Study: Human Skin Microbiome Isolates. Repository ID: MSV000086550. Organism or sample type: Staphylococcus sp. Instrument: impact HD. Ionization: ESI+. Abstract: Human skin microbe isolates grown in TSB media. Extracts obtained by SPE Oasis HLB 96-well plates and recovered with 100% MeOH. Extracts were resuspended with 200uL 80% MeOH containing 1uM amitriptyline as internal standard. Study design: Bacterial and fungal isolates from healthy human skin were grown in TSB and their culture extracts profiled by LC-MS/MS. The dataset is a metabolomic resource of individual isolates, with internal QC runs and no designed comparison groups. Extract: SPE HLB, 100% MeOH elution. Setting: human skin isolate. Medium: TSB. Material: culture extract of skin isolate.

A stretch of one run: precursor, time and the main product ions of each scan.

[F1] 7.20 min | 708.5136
m/e,Int.
194.984,32.3
196.987,11.6
439.197,12.4
495.263,100.0
496.268,18.8
535.468,16.2
537.487,22.0
551.327,87.5
552.329,31.7
607.390,73.5
608.393,38.3
609.392,9.4
663.455,44.1
664.457,37.7

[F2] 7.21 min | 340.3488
m/e,Int.
83.054,3.2
97.071,3.5
102.063,2.6
114.065,2.9
135.092,2.9
137.107,4.2
172.149,2.4
256.250,9.5
338.274,2.5
340.348,100.0

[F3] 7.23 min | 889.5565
m/e,Int.
194.984,0.9
198.957,0.6
645.349,1.8
646.354,0.8
725.438,2.7
803.482,1.6
804.486,1.0
817.500,0.9
887.574,16.8
889.556,100.0

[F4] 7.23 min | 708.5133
m/e,Int.
194.984,37.9
439.200,18.8
495.263,97.1
496.263,36.5
535.473,11.1
537.485,27.1
551.328,100.0
552.329,52.1
553.339,12.5
607.391,91.8
608.396,44.7
663.457,71.6
664.458,53.6
665.466,10.1

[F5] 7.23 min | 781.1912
m/e,Int.
223.047,6.4
281.039,5.1
284.999,5.9
299.050,8.5
301.048,5.6
355.061,15.5
356.063,8.8
357.060,13.8
359.020,6.8
361.018,6.5
371.093,5.8
373.090,4.8
725.435,7.4
781.190,100.0

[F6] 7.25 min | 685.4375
m/e,Int.
510.459,1.9
685.437,100.0

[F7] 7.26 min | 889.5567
m/e,Int.
194.985,0.6
198.957,1.3
230.233,0.5
645.344,1.4
725.435,2.7
726.437,1.0
776.476,0.5
803.482,2.6
804.484,1.1
817.492,0.7
887.576,10.6
889.555,100.0

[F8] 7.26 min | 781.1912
m/e,Int.
223.049,6.4
284.997,6.1
299.051,11.6
300.051,8.7
301.049,6.9
355.061,18.4
356.063,16.1
357.059,21.6
359.019,7.5
360.019,7.4
361.019,7.2
371.094,6.2
431.085,6.0
781.192,100.0

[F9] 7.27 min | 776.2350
m/e,Int.
223.046,25.3
281.040,15.6
284.997,28.5
299.050,43.8
341.008,11.6
355.061,100.0
356.062,32.4
357.059,20.7
359.021,47.5
360.021,11.5
371.093,30.4
372.092,11.5
429.083,25.5
430.081,10.8

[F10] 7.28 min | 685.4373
m/e,Int.
510.456,1.1
685.437,100.0

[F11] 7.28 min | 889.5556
m/e,Int.
90.948,1.3
190.882,1.2
194.984,2.5
198.955,2.9
230.121,1.4
230.236,1.1
342.769,1.1
645.353,1.1
717.478,2.1
725.435,7.4
726.437,2.6
803.481,3.7
887.576,14.9
889.557,100.0

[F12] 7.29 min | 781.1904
m/e,Int.
124.062,7.0
223.046,7.8
299.052,13.1
300.050,7.2
301.049,10.1
355.062,16.8
356.059,14.9
357.061,20.5
359.020,10.9
360.021,7.1
361.021,8.6
607.386,6.9
725.432,10.5
781.191,100.0

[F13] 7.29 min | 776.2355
m/e,Int.
223.046,19.6
225.024,10.6
281.037,12.3
284.999,19.5
299.050,50.4
300.050,14.4
355.061,100.0
356.061,34.0
357.059,17.9
359.020,39.8
360.025,10.8
371.092,27.0
372.094,9.7
429.083,20.7

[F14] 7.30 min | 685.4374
m/e,Int.
510.456,1.2
685.437,100.0

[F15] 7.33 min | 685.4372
m/e,Int.
510.456,1.0
685.437,100.0

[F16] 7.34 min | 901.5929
m/e,Int.
194.987,3.6
299.248,1.5
523.484,1.4
631.334,1.6
645.354,5.7
646.351,2.8
659.355,3.9
685.437,1.4
725.424,1.3
731.483,1.5
901.590,100.0

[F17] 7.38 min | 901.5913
m/e,Int.
176.972,1.1
194.986,4.6
198.956,1.9
295.135,1.2
300.250,1.3
645.345,7.4
646.345,1.8
659.364,3.8
660.364,1.7
725.441,1.8
731.481,1.4
739.448,1.3
817.495,2.3
901.590,100.0

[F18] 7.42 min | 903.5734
m/e,Int.
194.984,3.2
247.150,1.7
645.352,3.8
646.348,2.9
685.441,1.9
739.444,4.9
740.453,2.0
817.504,5.3
818.498,2.4
901.590,71.0
903.573,100.0

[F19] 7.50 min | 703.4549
m/e,Int.
109.072,1.8
176.972,3.5
194.984,100.0
195.988,5.0
355.061,2.6
475.240,1.8
509.452,16.5
510.460,6.9
511.461,1.7
531.437,4.2
549.438,1.7
607.388,2.2
701.436,2.8
703.457,23.4

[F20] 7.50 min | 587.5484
m/e,Int.
123.016,1.9
255.118,2.4
437.187,4.5
475.985,2.1
558.016,12.0
559.023,1.9
585.446,2.1
585.481,3.3
586.045,4.3
587.549,100.0

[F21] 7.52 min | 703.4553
m/e,Int.
109.074,2.0
176.973,2.5
194.984,100.0
195.988,4.1
196.991,2.8
211.189,2.4
355.065,2.2
509.453,17.1
510.458,9.5
531.436,2.7
532.441,2.1
535.471,1.9
607.387,3.0
703.455,40.8

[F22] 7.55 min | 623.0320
m/e,Int.
289.932,7.2
331.944,12.3
351.953,7.8
393.963,25.7
413.971,16.8
415.967,15.0
455.982,21.0
457.977,7.3
475.990,21.6
477.986,40.0
540.004,100.0
541.007,11.5
558.014,33.2
623.032,93.1

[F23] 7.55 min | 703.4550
m/e,Int.
176.970,2.4
194.984,100.0
195.988,2.3
355.063,2.4
475.246,2.1
509.453,18.3
510.455,7.2
511.464,2.0
531.435,4.1
535.475,2.2
551.331,2.3
607.390,2.0
700.425,2.3
703.455,40.5

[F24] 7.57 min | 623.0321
m/e,Int.
289.930,9.1
331.944,13.8
351.953,8.5
393.965,21.9
413.971,14.4
415.967,15.5
455.984,17.4
457.980,6.5
475.989,23.2
477.985,37.6
540.005,100.0
541.007,9.4
558.016,31.3
623.031,93.4

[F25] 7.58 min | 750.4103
m/e,Int.
194.982,1.8
198.956,7.8
437.190,2.1
497.223,1.8
509.458,4.1
579.459,1.3
693.348,2.2
695.354,1.3
709.383,100.0
710.385,60.6
711.382,51.1
712.383,22.3
713.388,4.7
747.509,1.2

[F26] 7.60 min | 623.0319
m/e,Int.
289.933,6.2
331.944,12.6
351.952,10.0
393.964,23.6
413.972,15.9
415.965,15.3
455.983,18.4
457.980,8.0
475.990,20.0
477.986,34.8
540.004,99.2
541.008,9.6
558.013,33.0
623.032,100.0

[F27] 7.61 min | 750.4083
m/e,Int.
123.018,1.4
194.984,1.5
198.955,4.8
509.462,2.8
693.358,3.3
709.382,100.0
710.258,1.2
710.386,53.9
711.382,57.9
712.385,25.5
713.393,2.4
747.343,1.3
748.556,1.3
750.414,2.1

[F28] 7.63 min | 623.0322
m/e,Int.
289.931,5.4
331.943,11.3
351.951,8.1
393.964,22.6
413.970,13.5
415.967,12.5
455.983,20.9
457.979,6.6
475.988,19.5
477.985,39.6
540.005,100.0
541.007,8.4
558.014,31.4
623.032,95.3

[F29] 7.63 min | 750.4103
m/e,Int.
194.985,1.2
198.956,3.3
283.250,1.0
309.268,1.2
579.466,1.2
693.350,1.2
695.349,2.2
709.382,100.0
710.386,50.9
711.380,61.3
712.386,17.1
713.388,3.9
748.536,1.3

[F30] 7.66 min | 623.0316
m/e,Int.
289.934,6.9
331.944,12.7
351.952,8.8
393.963,24.2
413.969,16.4
415.967,13.0
455.982,19.3
457.977,6.1
475.990,24.5
477.987,39.8
540.004,100.0
541.008,10.1
558.015,35.8
623.031,98.8

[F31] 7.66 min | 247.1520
m/e,Int.
83.029,3.0
107.031,3.6
120.054,1.9
124.061,100.0
125.063,3.4
148.064,22.1
149.068,2.5
165.093,10.9
189.095,5.4

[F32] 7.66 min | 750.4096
m/e,Int.
198.956,5.9
216.967,1.6
283.253,1.8
509.456,1.6
693.350,1.2
694.351,1.3
695.354,1.5
709.384,100.0
710.386,45.4
711.382,54.6
712.386,22.7
713.387,2.7
747.540,1.3
750.402,1.8

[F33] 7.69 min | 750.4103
m/e,Int.
198.956,2.8
283.247,1.3
693.353,1.4
709.383,100.0
710.385,44.6
711.382,50.2
712.383,19.3
713.390,2.8
750.417,2.0

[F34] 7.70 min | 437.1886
m/e,Int.
100.082,4.3
123.015,5.1
184.868,4.1
267.105,4.6
435.224,12.4
437.190,100.0

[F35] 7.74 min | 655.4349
m/e,Int.
225.059,2.1
228.133,2.5
283.250,2.0
417.240,4.3
443.281,2.8
445.266,32.7
446.269,10.9
460.291,98.4
461.296,30.1
462.300,4.2
495.263,2.2
653.480,2.0
655.435,100.0

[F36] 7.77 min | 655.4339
m/e,Int.
255.121,2.8
283.246,2.7
311.284,3.2
417.231,3.6
443.283,3.0
445.263,18.6
446.267,6.9
460.291,94.0
461.293,23.7
462.306,3.0
474.279,2.8
653.272,4.2
653.405,2.9
655.435,100.0

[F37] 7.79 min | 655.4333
m/e,Int.
197.060,2.9
211.078,2.7
283.250,4.8
311.282,4.8
417.231,4.9
445.269,31.8
446.267,9.3
460.290,100.0
461.297,30.6
462.302,5.6
478.304,5.7
496.274,2.7
653.488,3.8
655.435,97.9

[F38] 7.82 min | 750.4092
m/e,Int.
198.956,2.7
653.317,1.2
693.356,2.2
694.350,1.4
695.343,1.1
709.383,100.0
710.385,51.3
711.383,53.4
712.385,21.3
713.386,3.7
750.409,1.6

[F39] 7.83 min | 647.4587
m/e,Int.
147.093,5.6
189.145,3.7
291.102,4.9
347.167,10.9
348.173,7.0
385.226,3.6
441.284,8.7
442.292,4.4
591.397,3.4
608.419,11.3
609.422,3.4
645.457,2.6
645.634,2.6
647.459,100.0

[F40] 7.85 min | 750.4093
m/e,Int.
198.958,1.2
693.358,2.5
694.352,1.1
695.356,1.1
709.382,100.0
710.386,49.6
711.381,52.6
712.385,21.4
713.385,3.0

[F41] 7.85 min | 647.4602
m/e,Int.
80.916,3.1
147.096,9.0
189.144,3.6
235.038,3.3
291.101,10.7
347.170,17.0
348.167,5.2
441.286,16.0
442.294,5.5
591.396,3.3
592.401,2.9
608.418,18.1
609.422,4.2
647.459,100.0

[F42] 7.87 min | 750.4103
m/e,Int.
198.955,1.8
693.347,2.7
694.357,1.2
695.350,1.4
709.382,100.0
710.386,50.6
711.382,53.5
712.384,20.1
713.389,2.9
750.407,1.0

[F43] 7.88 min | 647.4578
m/e,Int.
147.095,5.5
189.144,3.3
196.974,2.5
216.909,2.4
291.102,5.7
347.169,20.4
348.175,3.3
385.221,3.0
441.287,14.6
442.286,5.6
608.420,22.3
609.421,4.8
645.368,3.4
647.458,100.0

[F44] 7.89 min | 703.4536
m/e,Int.
176.969,2.9
194.984,100.0
299.049,4.3
355.065,5.4
509.453,16.4
510.456,6.4
531.432,3.1
535.469,2.5
551.335,3.0
645.368,72.0
646.370,28.8
647.383,7.1
701.570,2.7
703.453,15.7

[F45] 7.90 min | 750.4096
m/e,Int.
198.958,1.3
693.349,2.3
694.352,1.3
695.353,1.4
709.383,100.0
710.386,51.8
711.382,57.0
712.384,20.6
713.385,3.2
750.406,1.3

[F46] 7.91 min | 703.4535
m/e,Int.
109.074,2.1
176.973,2.2
194.984,77.0
195.986,4.6
196.982,2.6
228.131,4.0
355.062,2.7
509.456,15.5
510.463,4.9
645.368,100.0
646.371,38.1
647.380,10.2
701.417,2.3
703.453,10.8

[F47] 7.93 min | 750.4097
m/e,Int.
198.957,2.2
693.353,2.5
694.357,1.0
709.383,100.0
710.386,51.7
711.382,51.5
712.385,20.9
713.391,2.9
750.413,1.1

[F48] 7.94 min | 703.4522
m/e,Int.
194.984,77.6
195.986,4.4
355.061,2.2
497.274,2.2
509.453,11.9
510.457,7.9
531.433,3.7
535.467,2.8
645.368,100.0
646.372,38.2
647.374,4.4
648.383,2.7
701.425,3.4
703.457,10.2

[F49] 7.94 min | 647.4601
m/e,Int.
147.094,9.2
189.143,3.9
291.101,4.9
347.168,22.1
348.174,4.3
441.289,20.3
442.289,5.4
591.403,3.5
592.401,4.0
608.419,15.0
609.426,3.7
645.364,5.6
645.499,4.2
647.459,100.0

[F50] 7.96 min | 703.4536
m/e,Int.
176.972,3.5
194.984,74.9
195.985,3.6
196.978,2.0
228.132,3.9
355.062,2.7
429.087,2.6
509.454,16.2
510.462,6.1
531.436,4.3
645.368,100.0
646.372,43.2
647.373,7.3
703.455,15.0

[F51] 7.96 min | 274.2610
m/e,Int.
88.044,5.7
105.040,5.7
106.057,10.3
191.068,7.0
230.234,5.5
235.069,6.4
254.234,12.1
256.247,18.7
274.260,100.0

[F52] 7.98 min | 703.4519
m/e,Int.
109.072,3.2
194.984,100.0
195.988,3.0
196.989,2.4
226.935,2.8
228.131,3.2
509.453,20.8
510.456,6.1
531.442,4.5
645.368,74.2
646.369,35.0
647.380,8.0
701.436,4.5
703.456,13.0

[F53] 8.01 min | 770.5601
m/e,Int.
283.252,96.2
284.254,23.8
285.259,5.8
311.284,100.0
312.287,29.9
340.312,38.4
341.317,10.6
368.347,44.6
369.349,13.1
380.310,7.4
408.338,8.9
646.579,11.4
647.585,3.2
770.558,84.5

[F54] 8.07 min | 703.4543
m/e,Int.
123.014,2.7
140.043,2.0
194.984,100.0
195.989,5.7
345.155,3.4
355.059,2.1
509.451,16.3
510.456,9.7
511.463,2.2
531.443,2.6
532.434,2.5
701.440,4.3
703.456,21.2

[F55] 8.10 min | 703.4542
m/e,Int.
194.984,100.0
195.988,8.2
216.906,3.4
226.940,3.4
299.056,3.4
355.064,3.5
359.017,4.0
461.223,3.5
509.456,30.8
510.458,9.5
512.474,2.9
531.439,5.8
701.428,3.3
703.455,23.7

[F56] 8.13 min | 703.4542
m/e,Int.
107.939,2.8
137.107,2.3
158.943,2.8
194.985,100.0
195.987,3.6
196.985,3.9
226.938,3.6
509.455,21.9
510.460,8.2
531.434,4.0
700.626,2.3
703.452,17.7

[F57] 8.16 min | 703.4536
m/e,Int.
194.984,100.0
195.987,3.4
196.979,2.6
226.933,3.9
355.064,2.5
509.451,21.4
510.458,7.2
531.443,6.0
532.444,3.3
700.609,2.6
701.622,2.4
703.453,23.3

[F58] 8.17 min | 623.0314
m/e,Int.
289.928,6.3
331.945,12.2
353.946,6.8
393.965,25.0
413.971,17.5
415.965,17.1
455.983,23.1
457.980,7.8
475.990,27.3
477.985,44.8
540.003,100.0
541.006,9.5
558.014,38.7
623.031,94.5

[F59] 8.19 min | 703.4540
m/e,Int.
176.971,3.4
194.984,100.0
195.986,3.7
196.974,4.0
211.186,2.9
226.937,2.6
437.192,2.9
509.451,20.5
510.454,4.1
531.433,4.0
535.468,3.7
703.457,17.8

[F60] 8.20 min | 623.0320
m/e,Int.
289.932,8.2
331.945,11.6
351.953,7.6
393.964,22.3
413.970,13.4
415.968,13.0
455.982,22.3
457.977,6.8
475.989,17.9
477.984,39.8
540.005,97.0
541.011,12.1
558.014,28.8
623.031,100.0

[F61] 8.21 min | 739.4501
m/e,Int.
198.957,69.3
199.959,3.7
216.969,15.6
287.188,4.6
423.184,4.3
475.232,10.0
497.223,10.4
498.224,4.2
665.409,4.9
737.459,9.6
739.453,100.0

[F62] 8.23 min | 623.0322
m/e,Int.
289.933,6.3
331.945,8.9
351.947,6.9
393.964,17.7
413.971,13.2
415.967,10.8
455.983,18.6
457.982,5.0
475.990,23.1
477.984,35.3
540.004,96.1
541.007,9.3
558.017,34.5
623.033,100.0

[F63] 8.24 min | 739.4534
m/e,Int.
198.956,68.2
199.959,6.0
216.968,10.9
251.106,4.4
423.183,6.1
437.192,3.7
475.246,5.9
497.225,5.4
737.425,6.6
739.451,100.0

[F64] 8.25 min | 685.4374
m/e,Int.
685.437,100.0

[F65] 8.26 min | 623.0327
m/e,Int.
289.929,7.2
331.944,16.5
351.949,10.4
393.964,22.8
413.973,13.6
415.967,20.2
455.982,17.2
475.989,22.8
477.985,34.7
478.984,6.4
540.004,96.4
541.008,8.6
558.016,32.0
623.032,100.0

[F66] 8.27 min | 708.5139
m/e,Int.
194.984,9.8
439.199,19.7
440.198,9.8
495.262,89.8
496.265,29.2
551.328,100.0
552.335,43.6
553.336,7.6
607.390,91.6
608.390,41.3
609.394,12.6
663.454,69.3
664.458,35.4
705.449,10.2

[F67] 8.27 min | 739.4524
m/e,Int.
198.956,66.7
204.963,3.9
216.967,9.9
226.933,5.6
287.180,5.6
423.184,4.4
437.191,4.6
475.236,6.6
497.222,5.8
552.341,3.6
665.416,3.3
685.441,10.1
737.434,4.8
739.450,100.0

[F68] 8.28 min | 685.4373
m/e,Int.
685.438,100.0

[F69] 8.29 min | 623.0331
m/e,Int.
290.917,6.1
331.943,14.1
351.953,6.2
393.965,18.6
413.973,11.9
415.966,14.3
455.984,17.2
457.980,7.9
475.988,24.4
477.986,38.9
540.005,100.0
541.006,8.1
558.016,26.5
623.032,97.4

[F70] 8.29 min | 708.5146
m/e,Int.
194.983,6.4
439.198,18.0
495.263,89.6
496.266,27.6
497.270,6.7
551.327,100.0
552.331,45.2
553.338,6.6
607.392,77.9
608.395,44.5
609.403,10.0
663.455,58.3
664.456,36.6
665.459,8.9

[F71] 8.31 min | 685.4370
m/e,Int.
685.437,100.0

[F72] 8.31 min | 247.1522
m/e,Int.
83.030,1.8
107.032,11.7
124.061,100.0
125.064,6.6
148.064,27.1
149.070,2.1
165.093,7.7
189.092,2.2

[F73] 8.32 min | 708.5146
m/e,Int.
439.198,24.3
440.206,5.4
495.262,87.4
496.267,29.5
497.265,4.1
551.326,100.0
552.330,35.5
553.330,7.6
607.391,83.8
608.393,37.8
609.398,5.1
663.453,62.7
664.457,32.5
665.458,7.4

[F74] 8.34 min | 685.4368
m/e,Int.
685.437,100.0

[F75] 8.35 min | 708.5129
m/e,Int.
439.200,12.1
440.207,4.4
495.263,86.9
496.268,26.3
497.266,6.6
551.327,99.1
552.329,40.0
553.332,8.0
607.390,100.0
608.394,45.4
609.395,8.5
663.453,73.8
664.458,33.0
665.465,9.5

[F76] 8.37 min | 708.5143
m/e,Int.
439.200,18.4
440.205,5.5
495.264,94.2
496.264,28.7
497.273,7.3
551.327,100.0
552.330,38.5
553.332,9.9
607.389,95.3
608.395,42.1
609.393,8.4
663.453,65.4
664.457,39.1
665.461,7.9

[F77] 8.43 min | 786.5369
m/e,Int.
105.042,6.7
122.070,12.5
124.061,100.0
125.060,9.9
439.201,4.8
495.265,27.3
496.263,12.4
551.325,36.3
552.330,12.5
607.392,35.9
608.394,17.8
663.452,28.5
664.463,13.4
665.470,4.4

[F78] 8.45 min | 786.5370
m/e,Int.
105.042,2.9
122.070,6.2
123.067,2.8
124.061,100.0
125.060,7.9
439.198,3.1
495.263,23.8
496.263,5.6
551.326,31.4
552.330,10.9
607.392,27.7
608.398,12.8
663.455,20.3
664.454,11.4

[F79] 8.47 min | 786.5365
m/e,Int.
105.042,5.2
122.071,6.0
124.061,100.0
125.061,6.1
439.199,3.0
495.263,25.7
496.263,7.0
551.328,32.3
552.330,12.3
607.391,25.7
608.395,13.2
663.453,19.4
664.460,12.3
665.460,2.8

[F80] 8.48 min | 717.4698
m/e,Int.
194.984,100.0
195.988,4.6
196.986,2.0
439.205,3.4
475.236,2.9
495.263,20.8
523.470,15.1
524.471,4.5
545.453,4.3
551.327,18.8
552.334,2.3
607.390,15.7
663.453,10.4
717.464,11.1

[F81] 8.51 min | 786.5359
m/e,Int.
105.044,5.3
122.069,6.2
124.062,100.0
125.061,10.8
439.195,5.9
495.261,22.1
496.275,11.5
551.325,37.0
552.330,9.3
607.393,38.7
608.393,19.5
663.459,19.1
664.454,9.3
725.436,9.7

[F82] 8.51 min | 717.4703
m/e,Int.
123.090,1.9
176.973,3.1
194.984,100.0
195.986,5.2
475.240,4.5
495.266,4.8
523.468,19.3
524.469,6.4
545.459,3.4
546.461,2.9
551.329,4.3
607.386,4.5
663.461,1.8
717.470,17.9

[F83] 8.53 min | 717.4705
m/e,Int.
95.055,2.3
109.074,1.5
176.974,1.6
194.984,100.0
195.989,5.5
207.195,1.8
493.240,1.6
495.262,2.1
523.469,19.4
524.469,9.1
525.477,1.6
545.449,5.8
551.319,1.5
717.468,11.6

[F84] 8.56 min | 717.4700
m/e,Int.
95.056,3.7
137.106,1.6
194.984,100.0
195.986,3.3
196.988,2.4
216.905,1.8
226.937,2.5
475.242,2.1
523.470,24.1
524.475,7.1
545.449,5.3
546.453,1.6
551.325,2.0
717.470,12.5

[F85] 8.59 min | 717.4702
m/e,Int.
95.058,2.4
109.074,1.9
111.088,2.5
194.984,100.0
195.987,3.4
196.989,1.9
226.934,1.9
475.241,2.4
523.469,23.8
524.473,8.3
545.450,2.4
546.458,2.1
715.585,1.9
717.468,13.7

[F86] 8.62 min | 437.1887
m/e,Int.
71.948,5.2
267.104,4.2
434.293,4.5
435.260,3.8
437.188,100.0

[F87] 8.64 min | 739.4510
m/e,Int.
196.974,2.7
198.955,45.8
216.971,7.2
287.186,5.3
437.194,3.0
475.247,5.9
497.221,5.4
739.451,100.0

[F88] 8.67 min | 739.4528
m/e,Int.
90.945,3.6
176.973,3.4
198.956,59.4
216.968,9.6
226.939,7.5
287.183,4.6
423.183,4.8
437.191,6.1
475.239,6.7
497.222,4.8
739.453,100.0

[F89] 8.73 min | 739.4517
m/e,Int.
158.942,3.0
196.973,3.9
198.955,85.4
216.969,9.4
226.937,10.8
287.185,5.2
423.184,8.8
437.145,2.8
437.195,5.0
475.235,8.6
497.220,9.5
736.499,4.2
737.488,2.8
739.452,100.0

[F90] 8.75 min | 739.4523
m/e,Int.
176.971,6.6
196.973,2.8
198.956,77.1
199.958,6.0
207.939,3.8
216.968,9.1
226.931,4.9
401.196,3.1
423.180,5.8
475.239,9.3
476.247,2.8
497.224,8.8
737.431,3.2
739.450,100.0

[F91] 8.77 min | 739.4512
m/e,Int.
179.048,2.8
198.955,70.7
199.957,3.0
216.970,7.5
226.936,5.3
287.186,5.7
423.184,2.9
437.197,4.7
475.239,11.0
476.241,4.0
497.224,8.0
737.429,3.2
737.473,2.9
739.451,100.0
